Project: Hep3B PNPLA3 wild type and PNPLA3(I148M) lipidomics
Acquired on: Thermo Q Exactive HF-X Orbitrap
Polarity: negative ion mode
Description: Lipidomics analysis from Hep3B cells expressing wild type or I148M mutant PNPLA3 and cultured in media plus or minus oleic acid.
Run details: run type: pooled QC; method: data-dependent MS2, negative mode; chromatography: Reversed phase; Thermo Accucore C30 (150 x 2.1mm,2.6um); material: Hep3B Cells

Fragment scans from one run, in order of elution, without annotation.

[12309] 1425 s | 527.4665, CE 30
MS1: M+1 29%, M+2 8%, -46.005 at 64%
mz = [61.992,91.021,93.017,210.850,302.828,421.059,462.118,499.221,527.465]
rel_int = [20,24,34,37,55,21,23,25,100]

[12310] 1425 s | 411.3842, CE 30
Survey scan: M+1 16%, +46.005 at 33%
mz = [62.240,71.253,83.338,148.537,153.374,169.679,214.655,214.666,249.614,411.382]
rel_int = [38,43,48,47,45,40,95,100,46,91]

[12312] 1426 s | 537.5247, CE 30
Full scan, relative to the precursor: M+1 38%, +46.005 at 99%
mz = [57.942,58.917,59.013,92.066,164.989,165.086,213.059,246.278,383.050,406.042,443.936,455.496,466.694]
rel_int = [16,16,15,16,16,16,100,16,18,16,17,17,16]

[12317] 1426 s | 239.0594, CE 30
mz = [102.956,177.880,179.151,195.138,206.942,214.198,223.028]
rel_int = [11,9,10,27,27,21,100]

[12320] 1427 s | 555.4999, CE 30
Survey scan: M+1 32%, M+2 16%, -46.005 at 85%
mz = [51.249,53.183,54.302,59.064,79.596,80.585,84.185,87.509,93.017,134.323,139.225,210.732,214.661,347.539,555.497]
rel_int = [23,24,26,28,26,26,27,26,27,26,27,91,76,28,100]

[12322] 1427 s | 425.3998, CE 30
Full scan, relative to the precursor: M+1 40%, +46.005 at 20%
mz = [59.013,61.072,72.976,85.096,109.119,123.889,209.072,305.804,370.050,425.401]
rel_int = [74,47,48,41,47,47,55,49,53,100]

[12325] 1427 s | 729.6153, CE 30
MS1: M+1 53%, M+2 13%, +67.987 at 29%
mz = [57.009,64.984,132.979,182.996,194.792,199.242,205.945,230.203,233.204,302.824,302.849,699.956]
rel_int = [39,37,37,31,33,31,34,34,33,100,36,39]

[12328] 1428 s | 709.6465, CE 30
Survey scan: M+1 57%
mz = [86.007,109.889,130.133,134.889,175.032,215.003,300.786,302.836,597.523,598.493,608.082]
rel_int = [69,72,80,69,74,82,73,100,71,93,75]

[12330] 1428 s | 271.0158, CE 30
mz = [62.082,68.995,95.048,112.984]
rel_int = [6,6,5,100]

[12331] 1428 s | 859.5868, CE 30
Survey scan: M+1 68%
mz = [78.083,87.881,100.933,115.920,302.826,399.423,784.628]
rel_int = [64,57,75,99,100,63,60]

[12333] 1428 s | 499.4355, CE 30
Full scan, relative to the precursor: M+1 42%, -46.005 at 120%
mz = [63.088,93.017,128.153,132.865,176.045,210.975,211.003,302.826,457.839,499.437]
rel_int = [33,55,30,34,31,56,58,100,32,92]

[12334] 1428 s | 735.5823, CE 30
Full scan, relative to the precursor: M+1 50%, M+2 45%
mz = [62.072,183.830,206.228,211.933,268.302,715.835]
rel_int = [83,73,100,80,77,89]

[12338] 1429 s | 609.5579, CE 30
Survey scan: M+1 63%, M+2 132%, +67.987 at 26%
mz = [70.102,94.122,145.138,278.044,302.831]
rel_int = [37,36,33,38,100]

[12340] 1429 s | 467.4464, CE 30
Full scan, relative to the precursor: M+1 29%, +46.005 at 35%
mz = [59.013,113.987,178.106,180.829,210.023,211.142,211.164,211.189,212.215,302.825,352.740,467.447]
rel_int = [95,47,46,50,47,49,52,100,48,85,54,77]

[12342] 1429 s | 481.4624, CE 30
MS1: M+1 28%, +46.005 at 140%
mz = [59.013,61.948,77.024,86.955,90.064,120.147,122.856,211.092,211.111,302.824,319.991,456.809,481.463]
rel_int = [56,57,55,56,63,55,57,100,97,70,59,67,62]

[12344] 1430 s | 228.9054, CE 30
mz = [57.020,61.949,61.986,68.995,112.985,182.988,196.915,228.905]
rel_int = [5,5,5,18,100,31,34,19]

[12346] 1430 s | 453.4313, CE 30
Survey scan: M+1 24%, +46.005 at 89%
mz = [59.013,86.084,93.121,177.108,202.819,221.038,261.988,316.887,453.431]
rel_int = [93,43,40,47,53,46,52,49,100]

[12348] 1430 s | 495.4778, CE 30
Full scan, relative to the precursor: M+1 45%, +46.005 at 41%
mz = [50.902,71.889,143.016,189.197,190.235,211.007,211.029,211.755,211.766,243.824,280.160,287.138,302.838,303.132,405.453,495.477]
rel_int = [15,15,16,15,15,30,20,100,28,17,15,18,34,15,18,19]

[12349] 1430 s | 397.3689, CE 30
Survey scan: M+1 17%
mz = [57.892,58.948,60.009,154.993,210.235,302.828,377.767,397.367]
rel_int = [60,62,56,54,58,100,70,80]

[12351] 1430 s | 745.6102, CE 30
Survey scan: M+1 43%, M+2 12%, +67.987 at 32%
mz = [60.088,80.949,130.044,130.855,142.923,244.024,275.088,302.826]
rel_int = [46,51,44,39,53,44,50,100]

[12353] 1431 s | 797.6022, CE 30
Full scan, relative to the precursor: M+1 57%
mz = [68.995,90.017,112.985,268.152,278.813,290.152,302.826,420.916,575.580,691.023,781.726]
rel_int = [23,21,100,26,22,21,35,23,21,24,25]

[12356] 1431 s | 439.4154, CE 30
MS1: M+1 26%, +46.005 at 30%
mz = [59.013,65.068,74.063,148.090,189.949,240.969,439.415]
rel_int = [42,40,35,39,37,38,100]

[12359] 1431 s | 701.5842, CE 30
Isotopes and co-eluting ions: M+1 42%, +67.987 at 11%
mz = [95.866,118.963,158.005,230.987,247.727,429.423]
rel_int = [98,93,83,89,93,100]

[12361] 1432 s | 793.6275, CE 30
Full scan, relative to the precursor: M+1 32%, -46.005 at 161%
mz = [112.984,119.045,140.880,148.044,154.159,218.945,240.779,242.724,275.032,492.049,552.078,639.325,716.938]
rel_int = [100,63,49,59,51,57,66,65,81,66,63,76,67]

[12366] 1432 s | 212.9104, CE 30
mz = [79.906,79.989,94.093,96.889,112.984,117.957,118.923,168.989,212.910]
rel_int = [4,3,3,3,4,3,61,100,48]

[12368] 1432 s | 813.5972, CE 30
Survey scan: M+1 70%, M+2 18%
mz = [68.995,112.984,122.942,128.109,302.832,304.271,428.005,743.133]
rel_int = [18,100,13,12,41,11,14,17]

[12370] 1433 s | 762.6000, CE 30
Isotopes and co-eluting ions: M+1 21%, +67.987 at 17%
mz = [57.051,61.987,93.036,100.077,114.942,212.952,275.024,302.830,324.868,383.734,585.706,758.248]
rel_int = [32,100,36,32,37,38,33,60,43,43,35,34]

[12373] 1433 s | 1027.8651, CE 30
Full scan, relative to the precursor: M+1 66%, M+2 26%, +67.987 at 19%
mz = [76.943,251.294,300.951,302.824,302.848,302.872,471.976,478.023,504.047,705.078,850.401,885.363,955.026]
rel_int = [30,35,36,100,61,38,32,32,31,52,35,36,35]

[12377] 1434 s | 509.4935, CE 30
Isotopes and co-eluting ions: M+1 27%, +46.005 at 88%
mz = [54.055,59.013,64.088,213.086,213.999,273.003,302.838,369.885,386.295,429.105,430.051,509.490]
rel_int = [15,19,16,100,19,17,27,19,16,18,18,22]

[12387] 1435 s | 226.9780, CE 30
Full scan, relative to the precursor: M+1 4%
mz = [68.995,112.984]
rel_int = [17,100]

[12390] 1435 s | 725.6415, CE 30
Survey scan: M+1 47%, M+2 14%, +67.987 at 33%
mz = [117.855,169.989,241.962,262.938,302.823,302.846,310.056,326.979,438.967,446.822,494.732]
rel_int = [53,53,65,54,100,62,49,45,56,62,53]

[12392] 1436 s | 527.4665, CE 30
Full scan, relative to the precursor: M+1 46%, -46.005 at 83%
mz = [57.009,59.918,86.996,93.017,133.128,161.207,166.215,210.840,236.186,287.330,302.833,372.295,401.228,437.510,444.198,527.465]
rel_int = [20,18,16,45,15,16,17,18,16,20,19,18,19,17,20,100]

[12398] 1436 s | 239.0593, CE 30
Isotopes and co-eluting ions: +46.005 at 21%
mz = [52.944,102.956,140.043,164.895,195.139,206.941,213.071,223.028]
rel_int = [13,29,15,20,25,24,14,100]

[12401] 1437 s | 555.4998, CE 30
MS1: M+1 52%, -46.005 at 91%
mz = [51.902,55.029,212.006,220.840,302.822,302.839,311.092,324.839,400.405,404.983,555.498]
rel_int = [28,34,47,39,37,35,36,43,31,38,100]

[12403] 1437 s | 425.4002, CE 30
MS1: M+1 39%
mz = [98.000,123.117,213.964,425.403]
rel_int = [86,81,86,100]

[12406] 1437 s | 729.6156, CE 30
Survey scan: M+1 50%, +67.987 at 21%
mz = [59.012,61.953,72.055,82.967,131.088,302.838,305.204,330.686,333.191,361.348,387.104,532.953,553.350,704.341]
rel_int = [47,45,49,43,41,100,41,40,49,39,42,47,49,47]

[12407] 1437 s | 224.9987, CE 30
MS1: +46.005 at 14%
mz = [111.005,139.162,148.900,164.895,181.008,224.999]
rel_int = [100,19,35,52,37,94]

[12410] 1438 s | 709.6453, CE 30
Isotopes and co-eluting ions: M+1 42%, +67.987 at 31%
mz = [54.035,95.872,101.010,160.892,166.904,277.169,302.833,499.717]
rel_int = [53,52,45,44,47,46,100,49]

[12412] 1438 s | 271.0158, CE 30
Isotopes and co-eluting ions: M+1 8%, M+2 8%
mz = [68.995,70.978,112.070,112.984,189.091,215.753,248.997,253.154]
rel_int = [9,7,5,100,5,5,5,6]

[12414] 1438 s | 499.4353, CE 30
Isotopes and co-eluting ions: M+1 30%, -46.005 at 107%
mz = [65.056,93.017,165.820,210.972,210.993,302.837,391.869,409.699,499.435]
rel_int = [25,30,24,31,57,27,25,27,100]

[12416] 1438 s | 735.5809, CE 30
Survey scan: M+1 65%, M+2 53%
mz = [92.963,106.030,196.826,492.466,500.123,616.305]
rel_int = [76,74,74,85,80,100]

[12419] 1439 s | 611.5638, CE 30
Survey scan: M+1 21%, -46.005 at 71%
mz = [75.095,93.017,94.890,181.068,257.857,302.825,346.665,611.557]
rel_int = [51,50,49,47,63,65,60,100]

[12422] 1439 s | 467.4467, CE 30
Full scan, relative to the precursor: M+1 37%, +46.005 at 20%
mz = [66.881,76.932,100.908,174.974,211.176,211.196,228.736,247.787,302.833,359.780,467.447]
rel_int = [54,66,52,52,84,76,59,62,94,62,100]

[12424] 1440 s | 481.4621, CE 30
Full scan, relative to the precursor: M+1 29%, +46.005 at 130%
mz = [59.013,62.057,73.105,211.080,211.086,211.104,302.834,310.344,367.246,382.927,481.462]
rel_int = [48,42,25,28,34,47,100,30,32,32,56]

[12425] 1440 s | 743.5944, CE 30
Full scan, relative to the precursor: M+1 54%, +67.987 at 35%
mz = [109.971,238.111,250.024,586.361,678.645]
rel_int = [88,84,100,80,88]

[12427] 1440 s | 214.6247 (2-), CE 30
mz = [51.501,61.388,87.014,103.679,108.230,164.274,203.567,223.146,230.434,239.972,302.833,319.425,373.585]
rel_int = [44,49,58,51,52,54,55,53,54,48,100,61,65]

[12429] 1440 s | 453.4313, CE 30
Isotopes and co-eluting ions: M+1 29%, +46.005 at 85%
mz = [59.013,62.009,170.822,172.148,211.016,211.029,293.919,302.828,314.995,453.429]
rel_int = [22,19,14,16,100,47,14,44,16,24]

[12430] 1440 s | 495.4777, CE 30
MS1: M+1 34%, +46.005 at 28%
mz = [55.993,59.013,120.071,188.790,210.986,274.883,302.830,495.478]
rel_int = [56,67,61,64,52,62,89,100]

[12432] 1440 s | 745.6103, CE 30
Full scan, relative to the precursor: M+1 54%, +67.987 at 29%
mz = [58.903,61.989,117.974,211.757,302.087,302.819,302.838,334.394,364.848]
rel_int = [22,20,19,100,21,23,35,20,20]

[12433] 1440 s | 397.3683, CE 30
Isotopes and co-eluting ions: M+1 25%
mz = [59.013,62.032,143.944,216.918,271.967,276.867,302.838,311.828,377.815,397.367]
rel_int = [53,64,45,43,56,41,100,46,46,78]

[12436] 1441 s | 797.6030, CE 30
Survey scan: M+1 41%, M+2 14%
mz = [100.986,112.985,113.864,118.901,161.135,210.866,210.877,210.892,302.831,350.043,444.424,651.024]
rel_int = [13,38,14,15,16,81,100,17,47,13,14,15]

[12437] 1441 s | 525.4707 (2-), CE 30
mz = [83.839,91.021,119.684,132.232,144.844,148.450,211.160,214.660,214.671,247.523,302.833,407.734,509.441,812.470,914.800]
rel_int = [29,38,34,27,27,29,30,100,35,28,55,30,38,34,32]

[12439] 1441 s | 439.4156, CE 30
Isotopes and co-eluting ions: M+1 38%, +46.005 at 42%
mz = [59.013,62.020,74.962,77.882,210.758,210.769,210.787,302.829,327.870,379.240,395.388,439.416]
rel_int = [18,13,11,10,100,23,11,35,12,11,18,25]

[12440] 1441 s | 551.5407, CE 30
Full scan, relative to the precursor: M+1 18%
mz = [160.107,302.830,488.382,551.541]
rel_int = [29,100,32,33]

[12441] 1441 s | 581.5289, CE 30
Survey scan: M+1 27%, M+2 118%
mz = [109.125,225.180,229.076,258.301,302.828,357.785,396.447,571.989]
rel_int = [61,80,72,61,100,80,68,69]

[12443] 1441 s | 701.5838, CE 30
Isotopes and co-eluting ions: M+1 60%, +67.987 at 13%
mz = [55.018,62.001,180.105,302.830,443.937]
rel_int = [29,32,30,100,36]

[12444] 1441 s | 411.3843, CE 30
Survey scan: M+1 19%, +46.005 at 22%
mz = [66.984,78.033,106.970,138.953,207.970,302.830,411.384]
rel_int = [38,37,48,38,40,62,100]

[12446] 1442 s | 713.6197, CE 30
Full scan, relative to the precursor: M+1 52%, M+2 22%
mz = [62.024,90.999,148.860,270.099,302.827,521.016,521.177,687.396]
rel_int = [41,31,31,36,100,38,32,40]

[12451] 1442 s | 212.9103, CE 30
mz = [63.056,84.979,118.923,168.989,212.911]
rel_int = [4,4,58,100,45]

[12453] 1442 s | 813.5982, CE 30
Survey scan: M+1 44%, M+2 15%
mz = [66.950,68.995,77.024,112.984,224.163,238.282,276.755,302.836,347.372,359.860,445.496,611.501,631.331]
rel_int = [22,22,23,100,24,28,24,36,24,23,27,23,28]

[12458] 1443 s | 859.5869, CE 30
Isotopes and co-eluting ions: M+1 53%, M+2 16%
mz = [100.932,108.859,115.920,245.034,257.033,302.828,403.682,492.715,548.709,604.387]
rel_int = [73,49,57,54,50,100,51,69,56,62]

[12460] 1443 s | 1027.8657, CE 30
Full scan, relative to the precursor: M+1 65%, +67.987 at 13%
mz = [106.079,288.063,302.838,703.181,861.836]
rel_int = [59,52,100,61,64]

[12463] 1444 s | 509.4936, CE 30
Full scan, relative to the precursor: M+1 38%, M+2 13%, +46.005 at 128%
mz = [52.009,59.013,65.008,82.997,210.929,210.947,210.954,302.824,307.317,355.406,509.493]
rel_int = [56,56,59,50,100,68,81,87,57,61,82]
